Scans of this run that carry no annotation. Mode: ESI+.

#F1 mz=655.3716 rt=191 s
strong (>30%): 183.151 211.123 211.152 240.109 257.124 399.271
medium (5-30%): 101.068 171.111 199.103 239.134 310.219 325.195 399.226 637.396

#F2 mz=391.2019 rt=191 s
strong (>30%): 112.080 142.088 232.121
medium (5-30%): 84.083 110.069 113.081 120.090 136.076 178.087 196.080 196.099 214.113 229.159 232.100

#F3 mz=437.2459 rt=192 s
strong (>30%): 110.065 156.071
medium (5-30%): 84.079 86.093 115.076 120.074 136.071 157.051 213.092 213.117 235.079 235.115 253.066 253.115

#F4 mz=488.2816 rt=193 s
strong (>30%): 86.096 201.116 215.132
medium (5-30%): 102.052 143.113 159.084 183.100 185.091 185.125 226.113 229.112 230.126 243.127 244.127

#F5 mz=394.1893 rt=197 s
strong (>30%): 84.046 86.100 102.054 110.072 120.080 129.101 136.073 166.084 201.118
medium (5-30%): 128.109 159.089 167.089 186.086 231.107

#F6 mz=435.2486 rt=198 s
strong (>30%): 203.099 231.094 244.162
medium (5-30%): 140.066 141.097 168.063 169.094 183.145 185.089 204.101 211.142 313.183 325.182 358.190

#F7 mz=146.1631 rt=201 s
strong (>30%): 91.053
medium (5-30%): 92.054 118.039 119.047
weak (<5%): 74.019 84.081 86.016 89.010 90.045 101.037

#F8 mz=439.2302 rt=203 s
strong (>30%): 110.070 213.119 215.136 229.151
medium (5-30%): 136.073 143.116 171.113 199.106 227.102 239.110 249.100 267.105 357.179 424.143

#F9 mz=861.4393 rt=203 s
strong (>30%): 388.141 484.196 487.202 501.217 572.296 583.260 597.291 600.283 601.287 614.301 615.308 713.373 859.441
medium (5-30%): 147.073

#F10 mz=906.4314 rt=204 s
strong (>30%): 674.291 906.430
medium (5-30%): 416.172 444.206 527.234 545.244 635.282 638.268 656.283 675.300 769.369 787.374 788.365 888.421

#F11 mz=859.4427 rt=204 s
strong (>30%): 388.143 484.194 487.219 501.226 600.292 614.298 713.371 859.438
medium (5-30%): 502.223 572.292 582.276 601.292 696.347 714.375

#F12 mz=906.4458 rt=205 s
strong (>30%): 201.119 403.137 516.221 527.239 545.244 638.270 656.278 657.283 674.290 769.366 787.369 888.418
medium (5-30%): 587.256 706.314

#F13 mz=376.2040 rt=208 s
strong (>30%): 120.085 129.109 248.160
medium (5-30%): 110.077 116.075 130.090 147.115 159.078 171.113 181.102 183.117 185.092 215.139 217.129

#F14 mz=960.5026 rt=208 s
strong (>30%): 713.379 960.493
medium (5-30%): 457.232 487.209 501.231 572.299 600.291 601.310 614.313 685.383 696.313 696.358 714.377 841.447

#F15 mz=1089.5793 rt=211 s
strong (>30%): 204.081 487.198 501.215 556.206 612.256 646.344 701.352 729.331 730.341 824.402 825.393 842.410 970.466 1072.519

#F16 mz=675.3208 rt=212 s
strong (>30%): 338.079
medium (5-30%): 213.124 229.154 233.126 244.125 284.142 339.083 340.075 343.146 425.116 448.177 672.315 672.373 673.340

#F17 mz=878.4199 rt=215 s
strong (>30%): 431.213 448.214 878.417
medium (5-30%): 86.097 226.117 279.141 314.129 403.195 413.205 449.220 528.234 545.252 660.302 876.431

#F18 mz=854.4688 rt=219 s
strong (>30%): 538.263 555.288 556.291 651.347 668.372 669.371
medium (5-30%): 200.101 217.127 229.156 427.233 442.210 539.266 652.351 854.474

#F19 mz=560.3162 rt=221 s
strong (>30%): 200.139 213.122 310.174
medium (5-30%): 110.070 126.054 162.055 183.111 187.107 195.111 214.126 223.156 228.133 311.176 343.160

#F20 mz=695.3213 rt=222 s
strong (>30%): 175.107 203.102 242.113 257.123 260.124 272.159 345.213 373.206 472.273 692.376 693.372 695.324
medium (5-30%): 413.212 672.294

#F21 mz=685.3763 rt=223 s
strong (>30%): 200.100 314.147 328.166 425.182 442.207 538.260 555.287 556.288 651.344 668.370 683.409 685.374
medium (5-30%): 217.128 388.179

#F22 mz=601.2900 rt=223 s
strong (>30%): 201.123 229.116
medium (5-30%): 129.101 173.091 202.127 213.123 228.133 229.148 244.128 244.164 312.156 330.169 442.276 599.339

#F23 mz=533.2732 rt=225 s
strong (>30%): 129.104 143.119 171.103 186.113 214.112 285.145
medium (5-30%): 86.102 110.075 120.083 169.111 187.096 201.112 230.121 286.139

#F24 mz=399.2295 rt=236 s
strong (>30%): 86.099 110.074 129.101 130.049 147.085 212.110 214.126
medium (5-30%): 84.048 84.082 171.124 184.118 186.142 244.172 352.195

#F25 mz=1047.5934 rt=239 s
strong (>30%): 462.270 480.281
medium (5-30%): 337.254 463.275 478.272 481.285 482.264 496.276 498.295 514.290 516.294 533.296 538.281 1032.602

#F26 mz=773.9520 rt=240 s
strong (>30%): 480.282
medium (5-30%): 462.272 463.275 481.285 482.285 498.293 499.296 516.303
weak (<5%): 126.023 337.253 355.266 464.270 517.304

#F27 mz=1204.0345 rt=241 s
strong (>30%): 480.276 1031.600 1032.604 1033.606
medium (5-30%): 408.242 462.278 481.284 483.281 498.291 516.307 647.390 1031.468 1033.521 1034.593

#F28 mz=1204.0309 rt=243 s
strong (>30%): 480.284 1031.601 1032.596
medium (5-30%): 462.273 477.270 481.282 498.294 516.310 517.294 1032.450 1033.612 1034.592
weak (<5%): 690.367 1031.493

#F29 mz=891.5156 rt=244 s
strong (>30%): 376.223 480.279
medium (5-30%): 126.024 211.145 213.159 217.114 258.105 263.139 264.141 377.228 462.266 481.277 482.274 498.290

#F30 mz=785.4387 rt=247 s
strong (>30%): 462.261 480.278 481.276 538.279
medium (5-30%): 126.021 463.274 482.277 498.287 499.299 500.298 516.299 517.291 539.286 571.321

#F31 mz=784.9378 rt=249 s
strong (>30%): 480.278 481.287 538.282
medium (5-30%): 126.021 319.246 462.269 463.265 482.272 498.286 499.289 516.305 517.282 520.270 539.278

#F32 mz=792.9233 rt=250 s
strong (>30%): 480.278 481.285
medium (5-30%): 126.026 244.125 272.151 279.170 443.229 462.268 463.279 482.289 498.279 516.300 538.281 580.326

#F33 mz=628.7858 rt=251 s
strong (>30%): 105.067 126.021 216.096 337.250 480.274 522.274
medium (5-30%): 147.111 155.080 171.112 185.127 199.070 217.112 244.125 462.261

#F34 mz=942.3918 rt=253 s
strong (>30%): 462.264 480.278 481.277 501.186 572.219 643.261 756.343
medium (5-30%): 126.021 425.767 573.221 680.872 681.382 855.415 942.403

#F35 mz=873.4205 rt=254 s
strong (>30%): 388.098 501.182 572.222 643.256
medium (5-30%): 201.123 373.236 462.269 473.188 480.274 502.188 573.226 618.791 644.259 756.334

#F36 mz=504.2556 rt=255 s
strong (>30%): 110.070 132.098 171.110 195.084 203.136 213.119 310.171
medium (5-30%): 155.077 183.146 214.117 226.114 246.090 308.165 357.210

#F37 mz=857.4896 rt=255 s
strong (>30%): 599.849 600.351
medium (5-30%): 480.271 598.841 599.344 600.851 601.353
weak (<5%): 355.230 462.255 478.258 481.274 496.273 577.783 842.453

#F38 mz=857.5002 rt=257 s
strong (>30%): 599.845 600.359
medium (5-30%): 600.824 600.879 601.317 601.373
weak (<5%): 478.261 480.266 597.805 598.832 598.880 599.344 599.386 601.833

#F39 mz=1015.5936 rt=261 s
strong (>30%): 462.269 480.279 498.291 516.301
medium (5-30%): 337.255 463.273 464.281 481.284 482.287 499.294 500.291 517.303
weak (<5%): 478.263 496.277

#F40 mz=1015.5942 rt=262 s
strong (>30%): 462.266 463.266 480.276 498.288
medium (5-30%): 337.252 464.275 481.281 482.270 499.297 516.298 517.300
weak (<5%): 462.197 500.295 1015.606

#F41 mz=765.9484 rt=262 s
strong (>30%): 462.266 463.270 480.278 498.288 516.301
medium (5-30%): 337.254 464.280 481.279 482.282 499.294 517.299
weak (<5%): 229.152 516.246 518.311

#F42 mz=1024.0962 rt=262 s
strong (>30%): 462.266 480.276 481.277 498.285 499.300 516.297 517.305 1015.586
medium (5-30%): 463.271 496.297 500.297 518.308 1016.613 1017.588

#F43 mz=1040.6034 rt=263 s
strong (>30%): 462.261 480.273 498.289 516.295 1031.586 1032.589 1033.594
medium (5-30%): 481.276 482.281 499.291 517.299 518.289 533.322 538.286

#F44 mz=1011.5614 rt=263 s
strong (>30%): 462.265 480.274 498.283
medium (5-30%): 337.250 463.272 464.266 478.259 481.276 499.284 516.298
weak (<5%): 460.242 480.209 498.177 673.343

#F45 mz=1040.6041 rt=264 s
strong (>30%): 462.267 480.274 498.282 516.296 1031.587 1032.594
medium (5-30%): 463.272 481.277 499.293 500.292 517.300 533.321 538.279 1034.586

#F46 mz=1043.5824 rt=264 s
strong (>30%): 462.271 480.276 498.290 516.296 1031.593 1032.600
medium (5-30%): 463.269 481.295 499.295 517.316 533.327 538.286 1033.590 1034.605

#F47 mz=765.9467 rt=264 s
strong (>30%): 462.264 480.278 498.287
medium (5-30%): 86.098 337.249 463.214 463.269 464.265 481.269 498.231 499.290 516.294 517.296
weak (<5%): 200.104

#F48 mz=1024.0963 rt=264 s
strong (>30%): 462.266 480.276 498.283 516.300
medium (5-30%): 463.260 464.266 481.237 481.277 499.285 500.280 517.302 1014.586 1015.590 1016.610

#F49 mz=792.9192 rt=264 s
strong (>30%): 462.266 463.266 480.278 516.299
medium (5-30%): 229.148 318.100 337.246 464.269 481.285 498.303 499.298 500.281 538.271 558.333

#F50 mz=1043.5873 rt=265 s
strong (>30%): 462.271 480.273 498.287 516.297 538.278 1031.585 1032.599
medium (5-30%): 499.289 517.303 533.329 534.330 539.270 1033.597 1034.595

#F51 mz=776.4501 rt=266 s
strong (>30%): 462.266 463.270 480.277 498.288 516.298
medium (5-30%): 337.250 464.269 481.281 482.281 499.291 500.288 517.302
weak (<5%): 338.257 518.297

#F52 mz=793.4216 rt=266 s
strong (>30%): 462.266 463.273 480.283 498.283 516.299
medium (5-30%): 337.255 481.281 482.276 499.302 500.303 517.306 520.278 538.283 539.282

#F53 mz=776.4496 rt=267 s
strong (>30%): 462.266 463.269 480.277 498.286 516.296
medium (5-30%): 337.251 464.267 481.280 482.277 499.290 500.288 517.301
weak (<5%): 518.301

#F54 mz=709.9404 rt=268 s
strong (>30%): 214.118 244.166 327.203
medium (5-30%): 186.128 187.109 215.117 299.205 300.208 337.251 357.255 462.263 463.274 546.840 640.442

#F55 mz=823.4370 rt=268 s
strong (>30%): 242.150 263.139 355.232 462.267
medium (5-30%): 264.146 337.254 338.256 356.238 463.269 480.273 481.282 498.290 617.371 618.367

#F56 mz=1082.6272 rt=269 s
strong (>30%): 480.282 498.285 516.298 617.366 618.358 1031.602
medium (5-30%): 207.062 462.266 463.275 499.303 517.291 619.372 1032.597 1033.581

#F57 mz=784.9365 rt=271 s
strong (>30%): 462.265 480.278 498.286 538.276 539.283
medium (5-30%): 337.252 463.269 481.275 499.298 502.256 516.296 517.297 520.277 540.268

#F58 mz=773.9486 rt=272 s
strong (>30%): 462.242 480.254 498.265 516.275
medium (5-30%): 337.233 463.247 464.242 481.256 482.251 499.265 500.261 517.275
weak (<5%): 462.121 518.274

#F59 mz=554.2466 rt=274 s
strong (>30%): 554.254
medium (5-30%): 86.095 120.083 121.062 136.031 145.099 173.128 185.172 197.145 211.144 229.152 319.240 333.207 536.247

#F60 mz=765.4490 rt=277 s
strong (>30%): 462.266 480.274 498.285
medium (5-30%): 136.074 147.078 263.130 319.241 337.248 463.270 464.272 481.271 499.284 516.302 517.307

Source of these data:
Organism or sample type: Mus musculus
Mass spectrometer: maXis
Run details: extract: methanol-water (7:3); method: C18 reverse phase, ESI positive, maXis Impact HD; health: healthy; background: antibiotic treated (ampicillin, vancomycin, neomycin, metronidazole); treatment: gavage of Taurocholic acid; material: jejunum
Study: Antibiotic Mice All Tissue
